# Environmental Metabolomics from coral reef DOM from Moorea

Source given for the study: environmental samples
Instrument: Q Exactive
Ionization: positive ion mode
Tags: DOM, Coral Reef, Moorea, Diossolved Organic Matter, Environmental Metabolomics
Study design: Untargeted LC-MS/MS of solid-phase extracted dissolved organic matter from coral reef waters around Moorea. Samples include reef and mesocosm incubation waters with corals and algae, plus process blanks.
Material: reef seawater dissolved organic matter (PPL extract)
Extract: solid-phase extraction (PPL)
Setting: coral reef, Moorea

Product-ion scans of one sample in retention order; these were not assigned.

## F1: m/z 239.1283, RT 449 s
peak_list <- data.frame(mz = c(105.034, 119.086, 133.101, 151.076, 161.096, 163.076, 179.071, 179.107, 207.102, 239.126),
  ab = c(985, 50, 57, 55, 71, 999, 49, 120, 112, 76))

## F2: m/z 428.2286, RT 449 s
peak_list <- data.frame(mz = c(232.133, 292.155, 315.159, 333.170, 361.166, 375.181, 378.193, 379.178, 393.195, 410.218),
  ab = c(174, 269, 201, 233, 236, 224, 167, 264, 237, 999))

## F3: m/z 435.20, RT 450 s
peak_list <- data.frame(mz = c(93.070, 95.049, 107.086, 177.092, 213.128, 255.139, 297.149, 339.160, 403.178, 417.191),
  ab = c(657, 626, 813, 578, 593, 615, 795, 716, 999, 790))

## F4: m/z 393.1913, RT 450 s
peak_list <- data.frame(mz = c(145.101, 173.096, 241.124, 255.139, 315.160, 343.155, 357.192, 361.165, 375.182, 393.191),
  ab = c(272, 273, 250, 311, 292, 320, 258, 269, 424, 999))

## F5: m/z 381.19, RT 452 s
peak_list <- data.frame(mz = c(159.117, 173.095, 199.111, 257.154, 271.133, 285.149, 303.160, 331.154, 345.170, 381.191),
  ab = c(557, 559, 609, 578, 608, 566, 587, 654, 619, 999))

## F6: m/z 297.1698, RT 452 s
peak_list <- data.frame(mz = c(133.101, 141.055, 161.133, 201.128, 205.087, 219.138, 237.112, 265.108, 279.159, 297.170),
  ab = c(752, 776, 760, 850, 963, 999, 842, 784, 897, 954))

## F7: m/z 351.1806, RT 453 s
peak_list <- data.frame(mz = c(171.117, 213.128, 231.138, 245.155, 273.149, 287.165, 301.143, 315.159, 333.171, 351.180),
  ab = c(342, 328, 330, 310, 388, 362, 309, 366, 438, 999))

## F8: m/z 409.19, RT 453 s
peak_list <- data.frame(mz = c(107.086, 119.086, 225.129, 271.134, 313.144, 331.155, 349.165, 377.160, 377.238, 409.189),
  ab = c(261, 327, 292, 268, 298, 421, 261, 326, 441, 999))

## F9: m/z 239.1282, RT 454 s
peak_list <- data.frame(mz = c(105.034, 117.055, 149.060, 163.076, 179.107, 197.117, 221.117, 239.127),
  ab = c(999, 231, 504, 441, 64, 63, 32, 86))

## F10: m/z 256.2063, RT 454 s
peak_list <- data.frame(mz = c(105.034, 117.055, 149.060, 163.076, 256.206),
  ab = c(396, 338, 596, 18, 999))

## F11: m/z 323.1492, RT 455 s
peak_list <- data.frame(mz = c(109.065, 127.076, 203.107, 231.102, 245.117, 263.127, 265.144, 291.123, 305.175, 323.148),
  ab = c(318, 246, 254, 278, 247, 243, 296, 361, 246, 999))

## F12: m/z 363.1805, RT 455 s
peak_list <- data.frame(mz = c(157.102, 171.117, 239.144, 281.093, 285.149, 299.165, 313.115, 327.159, 345.170, 363.180),
  ab = c(209, 204, 200, 344, 277, 247, 321, 200, 470, 999))

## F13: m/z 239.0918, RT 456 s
peak_list <- data.frame(mz = c(105.034, 117.055, 149.060),
  ab = c(999, 430, 910))

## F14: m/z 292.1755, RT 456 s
peak_list <- data.frame(mz = c(81.070, 99.081, 103.039, 109.065, 117.055, 135.065, 141.091),
  ab = c(67, 632, 55, 87, 423, 125, 999))

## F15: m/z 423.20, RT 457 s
peak_list <- data.frame(mz = c(95.086, 107.086, 109.065, 123.081, 157.102, 161.097, 187.112, 239.144, 327.158, 405.192),
  ab = c(745, 999, 713, 854, 713, 682, 674, 681, 690, 893))

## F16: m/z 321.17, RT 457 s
peak_list <- data.frame(mz = c(201.091, 201.128, 229.123, 243.138, 257.154, 261.149, 275.165, 285.149, 303.159, 321.169),
  ab = c(160, 165, 166, 194, 206, 170, 177, 161, 332, 999))

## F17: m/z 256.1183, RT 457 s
peak_list <- data.frame(mz = c(105.034, 117.055, 149.060, 239.092),
  ab = c(594, 592, 999, 41))

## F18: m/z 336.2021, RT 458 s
peak_list <- data.frame(mz = c(81.070, 87.044, 99.081, 109.065, 117.055, 119.070, 141.091, 153.091, 161.081, 179.092),
  ab = c(93, 60, 468, 83, 999, 49, 539, 68, 50, 294))

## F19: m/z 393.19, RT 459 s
peak_list <- data.frame(mz = c(119.086, 171.118, 273.149, 301.144, 315.159, 329.176, 343.155, 361.164, 375.178, 393.190),
  ab = c(228, 225, 224, 244, 251, 255, 228, 255, 261, 999))

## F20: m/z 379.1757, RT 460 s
peak_list <- data.frame(mz = c(107.086, 229.142, 241.123, 255.139, 301.144, 329.138, 333.170, 347.149, 361.165, 379.174),
  ab = c(196, 304, 295, 245, 202, 205, 271, 287, 201, 999))

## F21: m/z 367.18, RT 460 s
peak_list <- data.frame(mz = c(187.112, 201.128, 211.113, 215.107, 243.139, 257.118, 271.133, 317.139, 349.163, 367.176),
  ab = c(338, 314, 291, 341, 312, 299, 310, 293, 292, 999))

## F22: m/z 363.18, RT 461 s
peak_list <- data.frame(mz = c(95.086, 171.117, 257.155, 285.149, 299.166, 317.177, 327.160, 331.157, 345.171, 363.181),
  ab = c(240, 218, 243, 299, 293, 283, 263, 235, 439, 999))

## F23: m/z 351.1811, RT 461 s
peak_list <- data.frame(mz = c(107.086, 259.134, 273.150, 287.166, 305.176, 315.160, 319.156, 333.171, 333.207, 351.181),
  ab = c(245, 231, 345, 292, 231, 232, 291, 448, 266, 999))

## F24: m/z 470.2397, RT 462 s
peak_list <- data.frame(mz = c(228.079, 241.124, 297.147, 343.154, 357.170, 403.178, 417.190, 421.193, 435.200, 470.240),
  ab = c(178, 179, 160, 201, 156, 292, 180, 289, 224, 999))

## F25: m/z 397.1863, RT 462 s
peak_list <- data.frame(mz = c(109.065, 119.086, 157.102, 259.135, 287.130, 301.145, 319.155, 321.168, 337.165, 397.186),
  ab = c(90, 119, 105, 96, 102, 90, 110, 122, 145, 999))

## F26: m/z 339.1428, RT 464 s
peak_list <- data.frame(mz = c(135.081, 154.123, 173.097, 201.091, 243.137, 261.149, 289.143, 307.238, 321.170, 339.142),
  ab = c(91, 85, 79, 78, 81, 117, 98, 108, 133, 999))

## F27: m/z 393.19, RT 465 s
peak_list <- data.frame(mz = c(95.086, 107.086, 109.065, 119.086, 145.102, 315.161, 357.171, 361.166, 375.179, 393.190),
  ab = c(228, 204, 207, 210, 214, 397, 207, 223, 379, 999))

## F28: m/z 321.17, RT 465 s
peak_list <- data.frame(mz = c(159.117, 215.107, 215.143, 229.123, 243.138, 257.154, 275.165, 289.144, 303.160, 321.170),
  ab = c(371, 262, 298, 266, 355, 275, 312, 284, 480, 999))

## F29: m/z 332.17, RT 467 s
peak_list <- data.frame(mz = c(147.081, 149.061, 163.075, 191.070, 219.066, 223.097, 251.092, 269.102, 283.118, 283.154),
  ab = c(41, 77, 59, 317, 203, 340, 999, 60, 181, 41))

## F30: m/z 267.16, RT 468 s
peak_list <- data.frame(mz = c(97.065, 165.091, 175.112, 189.127, 193.123, 207.138, 217.123, 235.133, 249.148, 267.160),
  ab = c(278, 336, 238, 219, 359, 936, 413, 999, 267, 863))

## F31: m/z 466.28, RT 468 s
peak_list <- data.frame(mz = c(81.070, 84.045, 102.055, 124.076, 125.060, 142.087, 222.150, 234.149, 448.270, 466.281),
  ab = c(33, 88, 160, 69, 34, 91, 42, 102, 999, 715))

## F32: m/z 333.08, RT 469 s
peak_list <- data.frame(mz = c(119.086, 133.102, 157.102, 171.118, 269.154, 273.150, 287.165, 315.159, 315.196, 333.076),
  ab = c(67, 75, 84, 85, 82, 80, 97, 127, 88, 999))

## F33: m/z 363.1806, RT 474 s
peak_list <- data.frame(mz = c(83.049, 107.086, 157.102, 171.117, 225.128, 243.139, 285.149, 303.160, 345.170, 363.179),
  ab = c(368, 166, 176, 169, 174, 170, 182, 175, 314, 999))

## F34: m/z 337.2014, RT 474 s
peak_list <- data.frame(mz = c(97.029, 151.076, 171.117, 189.127, 199.112, 217.123, 235.133, 259.133, 305.139, 337.201),
  ab = c(190, 320, 153, 157, 152, 152, 688, 199, 164, 999))

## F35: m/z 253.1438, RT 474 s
peak_list <- data.frame(mz = c(141.055, 147.117, 161.096, 175.112, 193.123, 203.107, 207.138, 221.118, 235.133, 253.144),
  ab = c(421, 284, 283, 381, 282, 277, 368, 999, 283, 505))

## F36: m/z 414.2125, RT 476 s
peak_list <- data.frame(mz = c(259.133, 273.149, 287.128, 305.139, 319.155, 333.135, 333.172, 347.149, 365.161, 379.175),
  ab = c(554, 498, 695, 531, 693, 565, 506, 736, 999, 826))

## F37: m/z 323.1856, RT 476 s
peak_list <- data.frame(mz = c(145.101, 157.101, 185.133, 227.144, 231.102, 245.154, 273.149, 287.165, 305.175, 323.184),
  ab = c(345, 309, 395, 459, 430, 392, 379, 320, 327, 999))

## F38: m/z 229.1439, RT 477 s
peak_list <- data.frame(mz = c(91.054, 109.101, 133.101, 137.096, 151.112, 161.096, 169.087, 179.107, 211.133, 215.128),
  ab = c(137, 212, 866, 126, 535, 220, 158, 299, 178, 999))

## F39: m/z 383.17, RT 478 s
peak_list <- data.frame(mz = c(107.086, 117.055, 145.102, 149.096, 161.096, 192.139, 245.118, 287.164, 348.190, 383.168),
  ab = c(105, 107, 106, 100, 115, 202, 104, 112, 95, 999))

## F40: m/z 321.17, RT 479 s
peak_list <- data.frame(mz = c(119.086, 149.024, 215.143, 243.139, 257.155, 261.149, 275.165, 285.149, 303.159, 321.170),
  ab = c(181, 490, 186, 280, 262, 248, 227, 209, 409, 999))

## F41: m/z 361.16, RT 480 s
peak_list <- data.frame(mz = c(129.019, 145.102, 173.097, 199.113, 283.170, 301.146, 329.179, 343.155, 343.193, 361.164),
  ab = c(89, 67, 62, 65, 67, 64, 63, 65, 102, 999))

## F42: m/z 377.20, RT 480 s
peak_list <- data.frame(mz = c(95.086, 157.101, 171.117, 225.128, 281.154, 299.165, 327.160, 345.171, 359.187, 377.196),
  ab = c(225, 242, 249, 233, 278, 241, 219, 218, 403, 999))

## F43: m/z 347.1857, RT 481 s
peak_list <- data.frame(mz = c(107.086, 157.102, 205.122, 269.154, 283.170, 287.164, 291.123, 301.180, 329.175, 347.185),
  ab = c(137, 113, 140, 171, 135, 122, 319, 152, 301, 999))

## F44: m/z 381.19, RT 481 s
peak_list <- data.frame(mz = c(93.070, 95.086, 107.086, 109.065, 119.086, 153.092, 285.149, 303.160, 331.155, 381.189),
  ab = c(248, 215, 182, 207, 177, 182, 180, 233, 198, 999))

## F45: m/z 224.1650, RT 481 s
peak_list <- data.frame(mz = c(113.964, 141.959, 155.975, 159.970, 164.106, 177.956, 178.123, 200.973, 206.154, 224.165),
  ab = c(68, 131, 58, 100, 197, 22, 43, 50, 578, 999))

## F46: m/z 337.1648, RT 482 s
peak_list <- data.frame(mz = c(89.060, 95.086, 119.086, 199.112, 259.133, 273.101, 277.144, 305.139, 319.190, 337.165),
  ab = c(300, 341, 296, 320, 329, 478, 307, 402, 305, 999))

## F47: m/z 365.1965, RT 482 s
peak_list <- data.frame(mz = c(147.117, 217.123, 245.117, 273.185, 283.170, 291.194, 301.180, 319.191, 347.186, 365.196),
  ab = c(329, 305, 326, 395, 293, 332, 533, 326, 999, 656))

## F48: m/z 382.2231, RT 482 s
peak_list <- data.frame(mz = c(147.117, 195.138, 273.185, 283.170, 291.195, 301.180, 319.191, 329.175, 347.186, 365.197),
  ab = c(91, 90, 200, 84, 175, 246, 189, 78, 999, 596))

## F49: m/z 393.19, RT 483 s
peak_list <- data.frame(mz = c(123.081, 135.081, 145.102, 241.124, 255.138, 315.160, 343.157, 361.164, 375.181, 393.190),
  ab = c(224, 230, 222, 222, 261, 223, 234, 366, 242, 999))

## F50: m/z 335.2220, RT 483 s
peak_list <- data.frame(mz = c(95.086, 173.133, 205.123, 217.123, 219.138, 243.138, 299.200, 305.211, 317.211, 335.222),
  ab = c(248, 342, 279, 222, 276, 413, 420, 553, 999, 522))

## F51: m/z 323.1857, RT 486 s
peak_list <- data.frame(mz = c(157.102, 189.092, 217.123, 227.143, 245.154, 255.139, 273.149, 291.159, 305.175, 323.185),
  ab = c(133, 143, 123, 124, 459, 279, 999, 131, 220, 395))

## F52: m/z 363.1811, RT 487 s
peak_list <- data.frame(mz = c(107.086, 155.071, 156.074, 257.154, 285.149, 299.164, 317.176, 331.154, 345.170, 363.179),
  ab = c(148, 164, 146, 196, 186, 185, 152, 147, 285, 999))

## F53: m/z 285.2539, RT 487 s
peak_list <- data.frame(mz = c(85.064, 88.111, 170.154, 197.165, 198.149, 285.256),
  ab = c(36, 111, 579, 49, 999, 208))

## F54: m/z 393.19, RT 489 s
peak_list <- data.frame(mz = c(119.086, 145.102, 157.102, 255.139, 259.133, 273.149, 315.160, 361.164, 375.180, 393.190),
  ab = c(165, 154, 188, 169, 149, 150, 190, 239, 174, 999))

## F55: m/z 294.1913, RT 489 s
peak_list <- data.frame(mz = c(83.086, 111.081, 117.055, 143.107),
  ab = c(266, 245, 999, 561))

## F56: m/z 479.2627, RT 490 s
peak_list <- data.frame(mz = c(105.070, 109.065, 121.101, 135.081, 147.118, 157.101, 161.097, 183.117, 433.226, 479.258),
  ab = c(77, 88, 93, 161, 78, 80, 94, 75, 75, 999))

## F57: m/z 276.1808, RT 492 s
peak_list <- data.frame(mz = c(121.101, 131.086, 139.112, 149.096, 167.107, 177.091, 181.122, 195.102, 213.112, 227.128),
  ab = c(101, 56, 76, 186, 999, 96, 78, 486, 435, 498))

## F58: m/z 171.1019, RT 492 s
peak_list <- data.frame(mz = c(83.086, 88.953, 89.071, 93.070, 95.086, 97.065, 111.081, 121.065, 139.075, 157.086),
  ab = c(999, 49, 122, 104, 36, 47, 242, 44, 39, 33))

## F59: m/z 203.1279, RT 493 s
peak_list <- data.frame(mz = c(83.086, 93.070, 111.044, 111.081, 129.091, 139.075, 143.107, 157.086, 171.102, 189.112),
  ab = c(999, 52, 51, 812, 52, 432, 175, 415, 56, 857))

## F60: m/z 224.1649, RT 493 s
peak_list <- data.frame(mz = c(113.964, 138.091, 141.959, 152.107, 155.975, 159.969, 164.107, 178.123, 206.154, 224.165),
  ab = c(40, 87, 72, 37, 31, 49, 197, 37, 597, 999))

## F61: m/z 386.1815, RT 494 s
peak_list <- data.frame(mz = c(117.055, 149.024, 163.039, 167.034, 193.050, 207.065, 253.107, 279.123, 283.081, 369.154),
  ab = c(999, 438, 680, 86, 575, 177, 758, 638, 788, 63))

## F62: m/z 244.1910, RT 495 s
peak_list <- data.frame(mz = c(81.070, 83.086, 93.070, 107.086, 149.133, 159.117, 166.159, 167.143, 194.154, 212.165),
  ab = c(61, 84, 63, 68, 284, 57, 215, 142, 67, 999))

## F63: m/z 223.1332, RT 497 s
peak_list <- data.frame(mz = c(83.086, 97.028, 107.086, 121.101, 125.096, 135.117, 163.112, 181.122, 191.107, 223.133),
  ab = c(376, 387, 999, 286, 517, 292, 815, 534, 320, 502))

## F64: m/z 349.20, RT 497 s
peak_list <- data.frame(mz = c(107.086, 229.123, 243.139, 271.135, 271.167, 285.185, 289.144, 313.180, 331.190, 349.201),
  ab = c(347, 323, 414, 342, 377, 333, 376, 335, 578, 999))

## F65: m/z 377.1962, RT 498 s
peak_list <- data.frame(mz = c(109.065, 145.101, 159.117, 257.118, 267.138, 285.149, 299.164, 345.170, 359.187, 377.196),
  ab = c(189, 225, 185, 179, 183, 190, 278, 231, 255, 999))

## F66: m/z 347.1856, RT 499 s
peak_list <- data.frame(mz = c(107.086, 157.102, 213.127, 249.079, 269.154, 287.165, 301.180, 315.158, 329.175, 347.186),
  ab = c(80, 93, 73, 78, 114, 82, 97, 78, 192, 999))

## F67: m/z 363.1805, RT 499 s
peak_list <- data.frame(mz = c(95.086, 105.070, 119.086, 135.081, 239.143, 285.149, 299.164, 331.155, 345.170, 363.179),
  ab = c(153, 147, 160, 155, 146, 198, 149, 233, 295, 999))

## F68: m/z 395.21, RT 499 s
peak_list <- data.frame(mz = c(99.044, 107.086, 215.107, 299.164, 327.160, 345.170, 359.185, 360.189, 377.199, 395.213),
  ab = c(423, 440, 439, 577, 661, 455, 393, 391, 532, 999))

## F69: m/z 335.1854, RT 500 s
peak_list <- data.frame(mz = c(93.070, 159.117, 187.111, 257.153, 271.169, 289.180, 299.164, 303.159, 317.175, 335.185),
  ab = c(263, 260, 273, 359, 247, 245, 255, 462, 503, 999))

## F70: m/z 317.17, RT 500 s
peak_list <- data.frame(mz = c(81.070, 107.085, 119.086, 131.086, 145.102, 257.154, 271.169, 299.164, 299.200, 317.174),
  ab = c(166, 165, 189, 182, 208, 220, 209, 284, 165, 999))

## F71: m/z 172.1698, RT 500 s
peak_list <- data.frame(mz = c(116.107, 130.159, 172.170),
  ab = c(175, 180, 999))

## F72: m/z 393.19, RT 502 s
peak_list <- data.frame(mz = c(107.086, 119.086, 157.102, 199.113, 241.124, 255.139, 283.134, 315.160, 361.163, 393.191),
  ab = c(224, 224, 257, 226, 262, 240, 261, 226, 294, 999))

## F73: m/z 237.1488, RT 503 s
peak_list <- data.frame(mz = c(93.070, 109.065, 121.065, 159.117, 163.076, 177.091, 177.128, 205.123, 219.138, 237.149),
  ab = c(188, 289, 186, 190, 203, 258, 186, 206, 260, 999))

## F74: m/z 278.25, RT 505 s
peak_list <- data.frame(mz = c(163.112, 189.113, 218.117, 231.996, 233.190, 246.113, 260.130, 278.249),
  ab = c(44, 53, 70, 33, 999, 80, 32, 554))

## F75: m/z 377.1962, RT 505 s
peak_list <- data.frame(mz = c(113.023, 171.066, 281.154, 299.164, 313.180, 327.160, 341.175, 345.172, 359.187, 377.195),
  ab = c(460, 397, 140, 245, 211, 150, 283, 167, 407, 999))

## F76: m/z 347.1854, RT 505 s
peak_list <- data.frame(mz = c(81.070, 119.086, 157.102, 199.113, 273.150, 287.166, 301.181, 315.161, 329.176, 347.186),
  ab = c(175, 161, 170, 162, 164, 227, 169, 177, 308, 999))

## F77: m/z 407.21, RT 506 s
peak_list <- data.frame(mz = c(95.086, 107.086, 119.086, 123.081, 133.102, 157.102, 375.141, 375.182, 389.196, 407.212),
  ab = c(216, 210, 237, 201, 255, 202, 244, 212, 245, 999))

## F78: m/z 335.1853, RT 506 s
peak_list <- data.frame(mz = c(107.086, 119.086, 121.101, 145.101, 215.107, 243.138, 257.154, 303.159, 317.175, 335.184),
  ab = c(162, 163, 152, 187, 160, 171, 163, 210, 290, 999))

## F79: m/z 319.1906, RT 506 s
peak_list <- data.frame(mz = c(95.086, 121.102, 145.101, 157.101, 163.112, 171.117, 273.185, 301.143, 301.180, 319.191),
  ab = c(237, 253, 320, 272, 271, 245, 244, 251, 612, 999))

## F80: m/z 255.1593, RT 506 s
peak_list <- data.frame(mz = c(95.086, 109.101, 125.096, 137.096, 139.075, 149.133, 151.148, 167.143, 195.138, 255.160),
  ab = c(46, 151, 44, 68, 113, 109, 94, 79, 999, 104))

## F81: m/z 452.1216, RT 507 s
peak_list <- data.frame(mz = c(138.128, 288.232, 290.248, 324.208, 403.174, 416.146, 417.191, 434.255, 452.122),
  ab = c(935, 64, 222, 42, 31, 58, 41, 54, 999))

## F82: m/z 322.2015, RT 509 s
peak_list <- data.frame(mz = c(83.049, 117.055, 119.086, 187.112, 227.143, 241.159, 269.154, 287.164, 305.175, 322.202),
  ab = c(61, 86, 90, 85, 64, 64, 57, 999, 257, 127))

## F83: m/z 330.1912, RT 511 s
peak_list <- data.frame(mz = c(175.112, 203.107, 221.118, 231.102, 235.133, 249.112, 253.144, 267.123, 281.138, 299.149),
  ab = c(261, 512, 999, 332, 605, 774, 183, 319, 338, 576))

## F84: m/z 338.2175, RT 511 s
peak_list <- data.frame(mz = c(83.086, 111.081, 117.055, 143.107, 155.107, 161.081),
  ab = c(114, 48, 999, 313, 30, 225))

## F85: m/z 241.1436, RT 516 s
peak_list <- data.frame(mz = c(93.070, 95.086, 107.086, 121.101, 135.117, 145.101, 163.112, 181.122, 209.117, 227.128),
  ab = c(113, 166, 123, 105, 375, 207, 619, 134, 76, 999))

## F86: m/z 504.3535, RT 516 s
peak_list <- data.frame(mz = c(89.060, 111.117, 121.065, 133.065, 133.086, 165.091, 175.112, 177.112, 275.200, 359.207),
  ab = c(999, 246, 737, 244, 743, 389, 410, 228, 346, 269))

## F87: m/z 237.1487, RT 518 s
peak_list <- data.frame(mz = c(109.065, 111.044, 119.086, 123.080, 159.117, 177.091, 177.128, 205.123, 219.138, 237.149),
  ab = c(422, 900, 410, 485, 517, 588, 524, 508, 474, 999))

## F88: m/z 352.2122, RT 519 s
peak_list <- data.frame(mz = c(84.081, 86.097, 103.039, 121.101, 165.091, 165.128, 183.102, 193.123, 335.186, 352.213),
  ab = c(165, 999, 155, 154, 308, 195, 166, 213, 165, 829))

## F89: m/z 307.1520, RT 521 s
peak_list <- data.frame(mz = c(133.101, 145.101, 159.117, 173.096, 187.112, 215.107, 229.123, 247.132, 289.180, 307.152),
  ab = c(73, 75, 81, 84, 97, 95, 92, 112, 112, 999))

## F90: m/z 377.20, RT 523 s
peak_list <- data.frame(mz = c(107.086, 145.101, 187.112, 239.143, 271.169, 299.164, 327.158, 345.170, 359.184, 377.195),
  ab = c(184, 188, 160, 157, 186, 247, 216, 210, 212, 999))

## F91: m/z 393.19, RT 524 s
peak_list <- data.frame(mz = c(109.065, 121.101, 145.102, 157.102, 255.138, 262.079, 283.133, 301.144, 375.180, 393.189),
  ab = c(238, 221, 209, 204, 254, 333, 309, 232, 210, 999))

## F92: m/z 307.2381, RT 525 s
peak_list <- data.frame(mz = c(261.233, 289.228, 307.238),
  ab = c(209, 999, 577))

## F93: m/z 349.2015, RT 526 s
peak_list <- data.frame(mz = c(105.070, 135.081, 159.117, 229.123, 271.135, 271.169, 285.185, 313.179, 331.190, 349.201),
  ab = c(317, 378, 348, 278, 272, 275, 308, 347, 530, 999))

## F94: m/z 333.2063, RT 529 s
peak_list <- data.frame(mz = c(95.086, 145.101, 159.118, 205.122, 206.126, 238.153, 301.144, 315.158, 315.196, 333.206),
  ab = c(435, 460, 523, 445, 557, 650, 431, 393, 611, 999))

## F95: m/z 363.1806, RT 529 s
peak_list <- data.frame(mz = c(81.070, 157.087, 204.111, 222.121, 225.128, 271.170, 285.148, 331.155, 345.170, 363.179),
  ab = c(134, 143, 169, 148, 140, 138, 133, 146, 154, 999))

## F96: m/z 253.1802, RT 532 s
peak_list <- data.frame(mz = c(95.049, 95.086, 107.086, 119.086, 121.101, 127.076, 133.102, 175.112, 193.123, 221.118),
  ab = c(822, 100, 93, 139, 134, 999, 99, 112, 178, 118))

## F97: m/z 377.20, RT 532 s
peak_list <- data.frame(mz = c(95.086, 107.086, 119.086, 249.148, 285.149, 299.165, 327.160, 331.192, 359.186, 377.196),
  ab = c(182, 200, 177, 175, 171, 248, 202, 162, 201, 999))

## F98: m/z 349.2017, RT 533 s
peak_list <- data.frame(mz = c(171.118, 197.133, 211.148, 229.123, 257.155, 271.171, 285.186, 317.176, 331.192, 349.202),
  ab = c(274, 281, 278, 282, 478, 307, 331, 277, 503, 999))

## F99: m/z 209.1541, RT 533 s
peak_list <- data.frame(mz = c(81.070, 84.960, 95.086, 105.070, 107.086, 131.086, 133.101, 151.112, 173.133, 209.153),
  ab = c(298, 397, 732, 343, 999, 316, 754, 302, 544, 312))

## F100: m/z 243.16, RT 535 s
peak_list <- data.frame(mz = c(81.070, 105.070, 119.086, 123.117, 147.117, 157.101, 165.128, 175.112, 193.123, 229.144),
  ab = c(127, 112, 109, 112, 659, 116, 315, 196, 124, 999))
